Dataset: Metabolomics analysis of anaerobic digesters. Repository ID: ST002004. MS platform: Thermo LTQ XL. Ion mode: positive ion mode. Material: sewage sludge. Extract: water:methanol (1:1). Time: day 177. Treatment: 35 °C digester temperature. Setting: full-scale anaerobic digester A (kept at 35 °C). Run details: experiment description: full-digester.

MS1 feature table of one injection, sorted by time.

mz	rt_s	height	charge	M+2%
334.295	425	7.2e4	1	-
114.091	425	1.9e4	-	-
202.216	425	1.2e4	-	-
83.060	425	1.0e4	-	-
101.073	426	1.0e4	-	-
507.329	426	8.4e3	-	-
287.116	429	6.5e4	-	-
738.568	429	6.2e4	-	-
199.180	429	9.9e3	-	-
260.222	429	8.0e3	-	-
60.044	430	3.8e5	-	-
288.253	430	8.5e4	-	-
298.186	430	3.4e4	-	-
546.398	430	2.4e4	-	-
274.237	430	1.4e4	-	-
96.921	430	1.3e4	-	-
165.109	431	4.3e4	-	-
319.115	431	3.1e4	-	-
146.094	431	1.2e4	-	-
104.992	431	1.0e4	-	-
196.952	431	7.4e3	-	-
114.091	432	1.6e4	-	-
131.162	432	1.3e4	-	-
419.276	433	1.6e4	-	-
754.438	433	1.3e4	-	-
192.141	434	1.8e4	-	-
325.072	434	1.2e4	-	-
66.149	434	9.1e3	-	-
123.091	434	3.1e5	-	-
289.256	434	1.8e4	-	-
268.097	434	1.7e4	-	-
288.117	434	9.6e3	-	-
165.109	435	4.7e4	-	-
361.730	435	1.0e4	-	-
652.411	436	9.7e3	-	-
435.250	438	1.2e4	-	-
60.044	440	3.7e5	-	-
340.259	441	7.4e4	2	-
81.044	441	1.1e4	-	-
66.149	441	1.0e4	-	-
267.171	441	8.2e3	-	-
80.993	441	7.8e3	-	-
717.467	442	3.4e5	1	6
361.229	442	3.3e4	-	-
698.986	442	1.5e4	-	-
194.628	442	7.4e3	-	-
158.012	442	1.2e4	-	-
398.002	443	1.6e4	-	-
634.450	443	8.8e3	-	-
360.236	444	9.4e4	2	-
698.483	444	2.0e4	-	-
391.283	444	1.3e4	-	-
737.565	445	1.4e5	-	-
753.435	445	3.5e4	-	-
359.239	445	2.0e4	-	-
739.570	445	1.5e4	-	-
202.180	445	1.2e4	-	-
356.352	445	8.1e3	-	-
120.966	445	7.8e3	-	-
279.159	446	2.0e4	-	-
59.060	446	1.8e4	-	-
59.061	446	1.6e4	-	-
281.116	446	9.0e3	-	-
503.376	447	1.2e4	-	-
79.989	448	3.7e5	-	-
287.116	448	8.1e4	-	-
105.042	448	1.1e4	-	-
64.015	449	2.1e5	-	-
165.109	449	5.4e4	-	-
155.154	449	2.9e4	-	-
755.432	449	1.3e4	-	-
260.222	449	1.1e4	-	-
407.205	449	9.2e3	-	-
114.893	449	9.2e3	-	-
83.060	449	9.2e3	-	-
197.164	450	1.3e4	-	-
459.350	450	1.2e4	-	-
547.402	450	1.1e4	-	-
325.072	450	9.6e3	-	-
739.572	451	1.4e4	-	-
526.431	451	7.3e3	-	-
114.091	452	1.5e4	-	-
696.438	452	1.0e4	-	-
59.059	453	2.1e4	-	-
268.098	453	1.9e4	-	-
262.201	453	1.4e4	-	-
685.519	453	8.5e3	-	-
165.109	454	7.3e4	-	-
279.170	454	1.6e4	-	-
146.980	454	1.1e4	-	-
164.106	455	2.5e4	-	-
59.059	455	1.9e4	-	-
435.252	455	1.1e4	-	-
378.321	456	1.5e4	-	-
343.295	456	1.0e4	-	-
207.159	456	9.2e3	-	-
289.097	457	1.3e4	-	-
111.066	457	7.5e3	-	-
74.096	459	6.0e4	-	-
81.987	459	2.0e4	-	-
60.044	460	4.0e5	-	-
246.206	460	1.4e5	-	-
111.091	460	1.4e4	-	-
326.067	460	1.3e4	-	-
482.404	460	1.1e4	-	-
161.107	460	9.3e3	-	-
192.141	460	2.5e4	-	-
124.086	460	1.3e4	-	-
95.024	461	8.1e3	-	-
286.106	462	9.7e3	-	-
164.106	463	3.8e4	-	-
123.089	463	1.3e4	-	-
96.922	463	9.0e3	-	-
165.109	464	9.8e4	-	-
56.049	464	1.1e4	-	-
325.071	464	8.8e3	-	-
507.328	464	8.6e3	-	-
344.254	464	8.4e3	-	-
60.044	465	3.5e5	1	-
288.117	465	1.2e4	-	-
268.102	466	1.2e4	-	-
230.248	466	9.7e3	-	-
379.248	466	8.4e3	-	-
81.044	467	8.0e3	-	-
247.209	468	2.3e4	-	-
547.403	468	1.1e4	-	-
358.368	468	9.4e3	-	-
124.087	468	8.9e3	-	-
325.073	468	8.9e3	-	-
207.159	468	7.7e3	-	-
60.044	469	4.2e5	-	-
165.109	469	9.8e4	-	-
178.125	469	1.5e4	-	-
120.966	469	1.4e4	-	-
204.141	469	1.1e4	-	-
172.152	469	8.2e3	-	-
232.190	469	1.0e4	-	-
328.321	469	7.9e3	-	-
401.262	472	1.6e4	2	-
79.989	473	4.2e5	-	-
95.060	473	1.3e4	-	-
164.116	473	1.3e4	-	-
165.109	474	1.0e5	1	-
263.142	474	8.9e3	-	-
112.895	475	2.3e4	-	-
225.134	476	8.5e3	-	-
180.138	477	2.0e4	-	-
95.060	477	8.5e3	-	-
81.987	478	1.8e4	-	-
164.080	478	8.7e3	-	-
178.122	478	1.9e4	-	-
411.726	478	9.5e3	-	-
109.076	479	2.1e4	-	-
104.992	480	1.2e4	-	-
286.106	480	1.1e4	-	-
146.153	480	9.1e3	-	-
164.099	480	7.8e3	-	-
64.015	481	2.5e5	-	-
245.186	481	5.8e4	1	-
192.141	481	3.1e4	-	-
268.097	481	2.0e4	-	-
180.138	481	1.6e4	-	-
423.275	481	1.4e4	-	-
475.325	481	1.4e4	-	-
124.088	481	9.1e3	-	-
453.844	482	4.0e4	-	-
146.094	482	1.2e4	-	-
356.352	482	1.0e4	-	-
199.180	482	9.0e3	-	-
500.379	482	8.6e3	-	-
464.334	483	8.1e3	-	-
453.343	484	7.3e4	2	-
472.316	484	4.0e4	2	-
483.312	484	1.2e4	-	-
325.072	484	8.6e3	-	-
547.402	484	8.1e3	-	-
263.178	484	7.6e3	-	-
165.109	485	1.1e5	-	-
202.180	485	5.2e4	-	-
81.987	485	1.5e4	-	-
433.739	485	1.0e4	-	-
107.055	485	7.8e3	-	-
109.076	486	2.0e4	-	-
100.112	487	8.8e3	-	-
79.989	488	3.7e5	-	-
60.057	488	8.2e3	-	-
286.120	488	1.4e4	-	-
286.122	488	1.2e4	-	-
222.005	488	8.2e3	-	-
59.059	489	3.1e4	-	-
64.015	490	2.1e5	-	-
59.061	490	2.2e4	-	-
286.107	490	1.7e4	-	-
83.060	490	7.6e3	-	-
81.987	491	1.6e4	-	-
178.125	492	1.7e4	-	-
164.103	492	1.6e4	-	-
445.287	492	1.3e4	2	-
114.091	492	1.3e4	-	-
60.044	494	3.6e5	1	-
325.073	495	1.2e4	-	-
391.284	495	1.1e4	-	-
144.982	495	8.2e3	-	-
104.992	496	1.4e4	-	-
107.055	496	9.7e3	-	-
438.365	496	9.1e3	-	-
326.065	496	7.8e3	-	-
64.015	497	2.5e5	1	-
171.149	497	4.7e4	-	-
467.300	497	2.1e4	-	-
288.117	497	9.8e3	-	-
431.272	497	9.0e3	-	-
56.049	497	8.1e3	-	-
165.113	497	2.3e5	-	-
101.072	497	1.3e4	-	-
286.105	498	8.8e3	-	-
287.117	499	9.2e4	-	-
164.106	499	3.3e4	-	-
477.765	499	1.0e4	-	-
60.057	499	9.8e3	-	-
111.091	499	9.3e3	-	-
590.425	499	9.2e3	-	-
64.015	500	2.6e5	-	-
165.109	500	1.2e5	-	-
231.170	500	4.1e4	-	-
293.127	500	1.3e4	-	-
164.171	500	9.6e3	-	-
164.120	500	9.2e3	-	-
289.113	500	7.3e3	-	-
123.095	502	9.3e3	-	-
166.106	503	8.4e4	-	-
178.125	503	1.8e4	-	-
97.076	503	1.2e4	-	-
73.076	503	8.8e3	-	-
333.042	504	1.3e5	1	-
406.202	504	1.3e4	-	-
524.305	504	9.1e3	-	-
60.044	505	3.6e5	-	-
325.072	505	1.4e4	-	-
431.272	505	1.4e4	-	-
144.982	505	1.3e4	-	-
278.955	505	8.8e3	-	-
685.486	506	1.3e4	-	-
499.778	506	7.6e3	-	-
166.113	507	9.9e3	-	-
408.954	507	9.1e3	-	-
146.099	507	7.9e3	-	-
109.076	507	2.1e4	-	-
114.091	507	1.6e4	-	-
489.314	507	1.4e4	-	-
104.107	507	1.1e4	-	-
212.086	507	9.2e3	-	-
243.287	509	8.6e3	-	-
288.117	510	1.0e4	-	-
302.207	510	8.4e3	-	-
286.106	511	1.3e4	-	-
105.042	511	1.1e4	-	-
463.306	511	7.7e3	-	-
117.113	512	1.9e5	-	-
153.090	512	9.0e4	-	-
155.087	512	2.8e4	-	-
411.322	512	9.2e3	-	-
60.044	513	3.4e5	1	-
350.068	513	8.0e4	-	-
81.988	513	2.2e4	-	-
507.328	513	1.6e4	-	-
355.024	513	1.2e4	-	-
511.327	514	9.1e3	2	-
107.055	514	8.8e3	-	-
107.055	515	1.4e4	-	-
335.038	515	1.2e4	-	-
60.057	515	1.1e4	-	-
83.060	515	8.4e3	-	-
334.045	516	1.1e4	-	-
158.154	516	9.0e3	-	-
289.113	516	7.7e3	-	-
59.073	517	1.0e4	-	-
254.157	517	8.7e3	-	-
253.085	519	1.6e4	-	-
165.109	520	5.5e4	-	-
267.172	520	7.9e3	-	-
64.015	521	2.6e5	-	-
112.895	521	2.0e4	-	-
153.032	521	1.7e4	-	-
207.159	521	1.0e4	-	-
158.985	521	9.4e3	-	-
241.049	521	9.2e3	-	-
370.998	522	2.4e4	-	-
166.086	522	1.6e4	-	-
463.302	523	1.4e4	-	-
81.044	523	1.2e4	-	-
266.157	524	1.7e4	-	-
98.975	524	1.1e4	-	-
555.353	524	9.5e3	-	-
247.166	524	8.3e3	-	-
64.015	525	3.3e5	-	-
74.096	525	1.1e5	-	-
217.154	525	1.4e4	-	-
325.069	525	1.0e4	-	-
316.223	525	7.4e3	-	-
235.074	525	5.0e4	-	-
114.091	526	1.4e4	-	-
60.057	526	1.0e4	-	-
123.094	526	8.8e3	-	-
273.030	527	1.1e4	-	-
378.321	527	8.7e3	-	-
398.002	527	7.9e3	-	-
140.001	528	2.0e5	-	-
60.055	528	1.9e4	-	-
499.383	529	8.0e3	-	-
83.060	530	9.0e3	-	-
286.107	531	1.6e4	-	-
325.072	531	1.4e4	-	-
288.117	531	1.1e4	-	-
309.099	531	8.4e3	-	-
60.044	532	3.2e5	-	-
126.022	532	2.4e4	-	-
182.031	532	8.7e3	-	-
587.832	532	7.7e3	-	-
456.351	532	7.5e3	-	-
140.002	533	2.2e5	-	-
105.042	534	1.2e4	-	-
164.117	534	1.0e4	-	-
204.016	534	9.0e3	-	-
316.985	534	1.1e4	-	-
114.893	534	9.9e3	-	-
165.109	535	6.2e4	-	-
286.106	535	2.0e4	-	-
126.021	536	3.4e4	-	-
286.122	536	1.6e4	-	-
60.057	536	1.3e4	-	-
143.048	536	1.1e4	-	-
124.087	536	7.8e3	-	-
141.005	537	1.0e4	-	-
213.934	537	9.4e3	-	-
158.985	538	8.1e3	-	-
262.981	539	9.3e3	-	-
60.044	540	3.5e5	-	-
286.120	540	2.0e4	-	-
355.024	540	8.6e3	-	-
124.095	541	9.0e3	-	-
132.101	542	3.7e4	-	-
199.039	542	3.6e4	-	-
155.087	542	2.1e4	-	-
199.180	542	1.1e4	-	-
382.028	542	8.1e3	-	-
60.044	543	3.1e5	-	-
140.001	543	2.8e5	-	-
325.072	543	2.8e4	-	-
268.103	543	1.7e4	-	-
204.016	543	1.3e4	-	-
182.031	543	1.2e4	-	-
365.157	543	8.3e3	-	-
64.015	544	4.0e5	-	-
151.096	544	9.2e3	-	-
297.991	545	2.3e4	-	-
233.149	545	2.1e4	-	-
164.113	545	2.0e4	-	-
335.038	545	9.5e3	-	-
286.101	545	9.5e3	-	-
406.203	546	1.1e4	-	-
524.305	546	1.0e4	-	-
123.091	547	3.9e5	-	-
455.347	547	1.9e4	-	-
60.044	548	3.5e5	-	-
98.975	548	1.7e4	-	-
218.943	548	1.5e4	-	-
64.015	549	3.9e5	-	-
192.141	549	8.0e4	-	-
237.979	549	9.7e3	-	-
195.043	550	9.7e3	-	-
96.921	551	1.4e4	-	-
112.896	552	2.0e4	-	-
179.035	552	1.8e4	-	-
60.057	552	1.7e4	-	-
193.144	552	8.8e3	-	-
480.280	552	8.3e3	-	-
288.117	552	1.3e4	-	-
60.043	552	1.1e4	-	-
181.033	552	8.6e3	-	-
124.095	552	7.9e3	-	-
242.087	552	7.4e3	-	-
346.052	552	7.3e3	-	-
268.103	553	2.0e4	-	-
286.106	554	3.3e4	-	-
286.120	554	3.2e4	-	-
164.107	554	3.1e4	-	-
203.139	554	2.1e4	-	-
206.046	554	1.8e4	-	-
398.002	554	1.3e4	-	-
335.110	554	1.0e4	-	-
202.969	554	1.0e4	-	-
122.964	554	8.8e3	-	-
411.321	554	8.1e3	-	-
83.060	554	8.1e3	-	-
170.146	554	8.0e3	-	-
181.028	555	1.8e5	-	-
294.929	555	2.9e4	-	-
114.892	555	1.1e4	-	-
309.098	556	1.5e4	-	-
